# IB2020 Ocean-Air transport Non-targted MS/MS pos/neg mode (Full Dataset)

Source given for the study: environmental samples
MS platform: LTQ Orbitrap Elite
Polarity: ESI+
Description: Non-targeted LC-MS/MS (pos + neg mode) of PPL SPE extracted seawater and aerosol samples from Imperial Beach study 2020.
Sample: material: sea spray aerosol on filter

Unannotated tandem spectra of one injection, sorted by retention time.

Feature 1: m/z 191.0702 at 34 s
93.9670; I=0.050
105.9626; I=0.111
178.1187; I=0.075
191.0676; I=1.000

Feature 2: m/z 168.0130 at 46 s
130.9813; I=0.143
144.9969; I=1.000
168.0131; I=0.068

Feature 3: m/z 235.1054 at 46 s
111.0529; I=0.192
113.9630; I=0.076
131.9736; I=0.148
151.0383; I=0.503
175.0748; I=0.022
175.1473; I=0.022
217.0847; I=0.032
217.1206; I=0.034
217.1582; I=0.034
235.1056; I=1.000

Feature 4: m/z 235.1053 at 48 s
111.0530; I=0.172
113.9631; I=0.046
131.9737; I=0.091
151.0383; I=0.491
161.0959; I=0.018
189.0906; I=0.018
217.0832; I=0.036
217.1217; I=0.025
217.1590; I=0.038
235.1056; I=1.000

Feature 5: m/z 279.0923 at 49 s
77.8914; I=0.013
79.9563; I=0.013
125.1348; I=0.013
174.1240; I=0.013
191.1419; I=0.013
196.0176; I=0.014
213.9536; I=0.014
219.0594; I=0.025
261.1475; I=0.030
279.0925; I=1.000

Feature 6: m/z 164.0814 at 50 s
91.0536; I=0.006
119.0851; I=0.011
133.0836; I=0.011
140.0609; I=0.010
164.0810; I=1.000

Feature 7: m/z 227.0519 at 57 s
100.1115; I=0.343
201.0239; I=0.013
209.0927; I=0.012
209.1642; I=0.225
227.0518; I=1.000

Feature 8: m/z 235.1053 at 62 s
111.0530; I=0.172
131.9737; I=0.021
151.0384; I=0.458
163.0266; I=0.032
189.1263; I=0.020
207.0532; I=0.135
217.1225; I=0.019
217.1581; I=0.025
225.0634; I=0.022
235.1056; I=1.000

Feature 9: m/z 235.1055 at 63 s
111.0531; I=0.153
131.9737; I=0.029
147.0802; I=0.014
151.0385; I=0.425
175.0749; I=0.017
175.1118; I=0.016
207.0527; I=0.028
217.1181; I=0.023
217.1589; I=0.019
235.1058; I=1.000

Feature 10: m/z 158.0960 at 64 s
97.0071; I=0.045
106.9914; I=0.053
125.0020; I=0.300
148.0177; I=0.011
158.0958; I=1.000

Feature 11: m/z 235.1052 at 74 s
111.0530; I=0.166
151.0383; I=0.448
175.1107; I=0.018
189.1261; I=0.014
193.0848; I=0.014
217.0129; I=0.017
217.0974; I=0.014
217.1213; I=0.029
217.1575; I=0.017
235.1057; I=1.000

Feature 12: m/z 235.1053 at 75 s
111.0531; I=0.136
151.0383; I=0.435
189.0910; I=0.015
217.0137; I=0.021
217.0980; I=0.016
217.1229; I=0.023
217.1593; I=0.016
235.1059; I=1.000

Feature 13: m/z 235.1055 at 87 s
111.0530; I=0.147
148.9889; I=0.036
151.0383; I=0.455
175.1099; I=0.016
207.0303; I=0.040
217.0122; I=0.023
217.1204; I=0.018
217.1563; I=0.022
235.1058; I=1.000

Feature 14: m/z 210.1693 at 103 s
99.0907; I=0.315
149.0220; I=0.402
150.0894; I=0.267
164.0695; I=0.204
164.1056; I=0.289
165.0536; I=0.289
192.0641; I=0.551
192.1004; I=1.000
192.1363; I=0.278
193.0484; I=0.978

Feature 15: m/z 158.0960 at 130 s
97.0070; I=0.007
98.0596; I=0.007
106.9912; I=0.008
125.0019; I=0.042
158.0956; I=1.000

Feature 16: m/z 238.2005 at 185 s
110.0594; I=0.929
168.1009; I=0.233
178.0849; I=0.234
192.1006; I=0.304
196.1324; I=0.240
210.1108; I=0.236
220.0600; I=0.325
220.0946; I=0.928
220.1312; I=1.000
220.1684; I=0.773

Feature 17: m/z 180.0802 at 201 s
179.0700; I=0.009
180.0796; I=1.000
180.1007; I=0.240
180.1370; I=0.121
180.1563; I=0.041
180.1733; I=0.017

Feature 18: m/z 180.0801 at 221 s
162.1270; I=0.013
180.0802; I=1.000

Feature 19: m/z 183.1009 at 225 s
95.0850; I=0.047
115.0497; I=0.063
123.0436; I=0.058
123.0799; I=0.132
137.0955; I=0.113
141.0904; I=0.416
155.0695; I=0.043
155.1063; I=0.085
165.0903; I=0.316
183.1031; I=1.000

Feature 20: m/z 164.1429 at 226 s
136.0469; I=0.006
140.0615; I=0.012
164.1426; I=1.000

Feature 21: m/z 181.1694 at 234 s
181.0762; I=0.335
181.0862; I=0.179
181.1692; I=1.000

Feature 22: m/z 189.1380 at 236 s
143.0841; I=0.005
147.0802; I=0.007
161.0591; I=0.014
161.0952; I=0.015
171.0792; I=0.006
189.1377; I=1.000

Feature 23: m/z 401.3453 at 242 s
137.0582; I=0.131
182.1893; I=1.000
183.1923; I=0.143
187.0935; I=0.327
213.0387; I=0.100
217.1035; I=0.224
369.1086; I=0.158
369.1489; I=0.121
383.1157; I=0.189
383.1610; I=0.166

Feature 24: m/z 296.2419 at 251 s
127.1521; I=0.480
234.1521; I=0.710
252.1008; I=0.383
255.0292; I=0.616
268.0674; I=0.639
268.0973; I=0.645
273.0406; I=0.933
278.1401; I=0.785
278.1748; I=0.624
291.0512; I=1.000

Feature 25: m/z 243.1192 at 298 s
187.0744; I=0.009
197.0592; I=0.007
197.0949; I=0.007
201.0896; I=0.009
215.0690; I=0.019
215.1040; I=0.014
225.0653; I=0.007
225.0896; I=0.013
225.1268; I=0.006
243.1193; I=1.000

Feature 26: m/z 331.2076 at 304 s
151.0384; I=0.011
331.2075; I=1.000

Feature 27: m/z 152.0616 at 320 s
103.0536; I=0.009
127.0542; I=0.007
145.0643; I=0.016
146.0676; I=0.010
150.0462; I=0.007
152.0614; I=1.000

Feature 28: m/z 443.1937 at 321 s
241.0733; I=0.035
259.0841; I=0.349
277.0947; I=1.000
295.1052; I=0.054
300.1108; I=0.036
443.1879; I=0.148

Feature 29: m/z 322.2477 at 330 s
135.0803; I=0.039
192.1378; I=0.185
202.1217; I=0.041
209.1653; I=0.059
210.1480; I=1.000
294.0770; I=0.051
304.1587; I=0.039
304.1938; I=0.036
304.2365; I=0.120
322.2454; I=0.986

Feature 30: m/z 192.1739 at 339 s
148.0385; I=0.011
192.1739; I=1.000

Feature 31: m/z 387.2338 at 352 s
387.2342; I=1.000

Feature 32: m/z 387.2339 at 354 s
387.2340; I=1.000

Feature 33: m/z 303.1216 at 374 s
137.0592; I=0.097
147.0436; I=1.000
151.0384; I=0.118
151.0748; I=0.539
179.0697; I=0.494
243.1004; I=0.111
261.1107; I=0.106
285.1125; I=0.146
285.1440; I=0.116
303.1180; I=0.737

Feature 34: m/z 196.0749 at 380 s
164.0698; I=0.012
168.0550; I=0.005
196.0744; I=1.000

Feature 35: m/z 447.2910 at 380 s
121.0646; I=0.578
401.2475; I=1.000

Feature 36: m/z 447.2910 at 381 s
401.2472; I=0.006
447.2968; I=1.000

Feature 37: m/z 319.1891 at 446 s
211.1472; I=0.049
221.1642; I=0.093
227.1787; I=0.055
237.1630; I=0.034
245.1890; I=0.069
255.1735; I=0.199
273.1839; I=0.269
291.1943; I=0.103
301.1786; I=0.089
319.1870; I=1.000

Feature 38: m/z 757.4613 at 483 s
57.0487; I=0.040
208.8910; I=0.039
237.1088; I=0.051
334.0185; I=0.039
661.4135; I=0.055
679.4296; I=0.215
697.4388; I=0.678
739.4458; I=0.174
754.9148; I=0.039
757.4609; I=1.000

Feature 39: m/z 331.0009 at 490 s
175.0750; I=0.532
271.1317; I=0.464
271.1685; I=0.413
285.1856; I=1.000
303.0998; I=0.597
303.1956; I=0.450
313.1789; I=0.874
313.2155; I=0.540

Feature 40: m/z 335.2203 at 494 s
133.1008; I=0.089
151.1112; I=0.051
179.1062; I=0.202
227.0905; I=0.084
243.2101; I=0.054
271.2050; I=0.159
277.1425; I=0.073
289.2153; I=0.212
317.2093; I=0.124
335.2180; I=1.000

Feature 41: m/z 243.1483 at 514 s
187.1108; I=0.007
197.1318; I=0.007
201.0898; I=0.008
201.1273; I=0.007
215.0695; I=0.006
215.1054; I=0.012
215.1422; I=0.009
225.0908; I=0.007
225.1273; I=0.014
243.1495; I=1.000

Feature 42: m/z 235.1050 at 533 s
111.0531; I=0.200
151.0384; I=0.493
152.0417; I=0.025
235.1051; I=1.000

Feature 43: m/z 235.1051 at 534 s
111.0531; I=0.182
151.0385; I=0.467
152.0418; I=0.019
235.1053; I=1.000

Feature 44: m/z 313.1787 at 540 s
95.0869; I=0.033
109.1023; I=0.041
114.0923; I=0.037
185.0953; I=1.000
197.0952; I=0.071
211.1106; I=0.068
249.1626; I=0.035
267.1732; I=0.234
295.1630; I=0.039

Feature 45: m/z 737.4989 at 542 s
737.4990; I=1.000
737.6124; I=0.032
737.6619; I=0.030

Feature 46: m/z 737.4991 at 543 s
737.4991; I=1.000

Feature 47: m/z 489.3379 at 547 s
429.2572; I=0.006
489.3380; I=1.000

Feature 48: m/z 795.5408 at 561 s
795.5411; I=1.000

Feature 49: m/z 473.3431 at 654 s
361.1552; I=0.015
417.2176; I=0.015
473.3428; I=1.000

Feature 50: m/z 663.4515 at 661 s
66.5357; I=0.093
663.4457; I=1.000

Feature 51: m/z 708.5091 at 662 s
67.9461; I=0.602
114.0760; I=0.538
185.0644; I=0.510
312.3449; I=0.511
316.3751; I=0.526
383.3284; I=0.551
495.2566; I=1.000
520.3826; I=0.559
551.3201; I=0.887
638.6406; I=0.596

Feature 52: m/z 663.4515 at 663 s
79.8834; I=0.096
100.9133; I=0.100
134.1158; I=0.095
188.8395; I=0.096
250.8718; I=0.097
281.8356; I=0.111
403.2949; I=0.097
433.5279; I=0.112
555.1945; I=0.100
663.4608; I=1.000

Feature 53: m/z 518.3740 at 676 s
305.1301; I=0.033
361.1915; I=1.000
417.2538; I=0.812
473.3158; I=0.246
518.3713; I=0.328

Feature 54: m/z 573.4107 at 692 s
112.1295; I=0.021
198.1569; I=0.020
235.7691; I=0.020
273.1824; I=0.037
329.8170; I=0.021
495.7694; I=0.020
515.2606; I=0.133
515.4424; I=0.058
525.7580; I=0.021
573.4039; I=1.000

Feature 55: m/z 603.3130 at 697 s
483.3655; I=0.027
523.3504; I=0.008
603.3129; I=1.000

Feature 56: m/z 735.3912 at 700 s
216.1219; I=0.016
229.1395; I=0.012
238.1034; I=0.011
257.1363; I=0.012
283.2587; I=0.017
571.7331; I=0.012
584.8477; I=0.012
615.4317; I=0.027
680.3470; I=0.013
735.3888; I=1.000

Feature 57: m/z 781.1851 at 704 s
85.9759; I=0.040
116.0537; I=0.042
133.9597; I=0.037
147.1268; I=0.041
229.1387; I=0.060
335.2524; I=0.039
375.0827; I=0.040
704.4668; I=0.042
768.4629; I=0.061
781.1843; I=1.000

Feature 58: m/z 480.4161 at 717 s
71.0851; I=0.101
98.9836; I=1.000
116.9939; I=0.122

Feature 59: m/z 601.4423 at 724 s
94.9949; I=0.050
125.0627; I=0.049
133.0856; I=0.144
143.1257; I=0.049
264.8564; I=0.111
336.6541; I=0.045
475.9137; I=0.050
477.2569; I=0.053
478.9543; I=0.053
601.4484; I=1.000

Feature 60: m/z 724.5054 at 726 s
83.0399; I=0.038
329.8101; I=0.040
462.3388; I=0.038
493.2493; I=0.195
495.2653; I=0.154
549.3109; I=0.978
551.3290; I=0.138
605.3725; I=1.000
661.4340; I=0.409
704.8640; I=0.038
